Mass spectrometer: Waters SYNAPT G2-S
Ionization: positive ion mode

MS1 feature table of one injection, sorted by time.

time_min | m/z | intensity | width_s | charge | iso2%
13.95 | 196.4103 | 7.2e2 | 36 | - | -
13.95 | 224.9078 | 6.2e2 | 15 | - | -
13.95 | 187.4050 | 5.7e2 | 23 | - | -
13.95 | 104.9581 | 4.7e2 | 23 | - | -
13.95 | 257.8825 | 4.3e2 | 28 | - | -
13.95 | 379.7810 | 4.3e2 | 28 | - | -
13.95 | 336.8021 | 4.0e2 | 28 | - | -
13.95 | 180.8914 | 3.3e2 | 48 | - | -
13.95 | 161.4518 | 2.1e2 | 23 | - | -
14.01 | 131.9504 | 2.1e3 | 53 | - | -
14.01 | 135.9922 | 1.5e3 | 60 | - | -
14.01 | 392.8128 | 8.3e2 | 28 | - | -
14.01 | 210.4078 | 8.2e2 | 36 | - | -
14.01 | 239.3541 | 7.9e2 | 32 | - | -
14.01 | 408.7884 | 7.6e2 | 28 | 1 | -
14.01 | 412.7573 | 7.5e2 | 28 | 1 | -
14.01 | 240.8892 | 7.4e2 | 36 | - | -
14.01 | 171.4191 | 7.4e2 | 28 | - | -
14.01 | 219.8990 | 6.5e2 | 48 | - | -
14.01 | 174.8774 | 6.2e2 | 45 | - | -
14.01 | 243.8953 | 5.8e2 | 40 | - | -
14.01 | 185.8925 | 5.4e2 | 56 | - | -
14.01 | 225.8562 | 5.2e2 | 23 | - | -
14.01 | 323.8319 | 4.9e2 | 40 | - | -
14.01 | 228.8878 | 4.6e2 | 32 | - | -
14.01 | 329.8095 | 4.6e2 | 56 | - | -
14.01 | 226.3940 | 4.6e2 | 20 | - | -
14.01 | 127.9732 | 4.4e2 | 20 | - | -
14.01 | 131.9634 | 4.3e2 | 48 | - | -
14.01 | 112.9769 | 4.0e2 | 28 | - | -
14.01 | 231.9576 | 2.8e2 | 36 | - | -
14.01 | 195.3915 | 2.6e2 | 25 | - | -
14.01 | 256.3769 | 2.2e2 | 28 | - | -
14.01 | 238.8980 | 1.9e2 | 28 | - | -
14.09 | 453.7824 | 1.2e3 | 40 | - | -
14.09 | 367.8268 | 1.1e3 | 64 | - | -
14.09 | 260.8623 | 9.8e2 | 36 | - | -
14.09 | 248.3576 | 6.4e2 | 28 | - | -
14.09 | 278.3422 | 5.8e2 | 32 | - | -
14.09 | 193.9483 | 5.4e2 | 60 | - | -
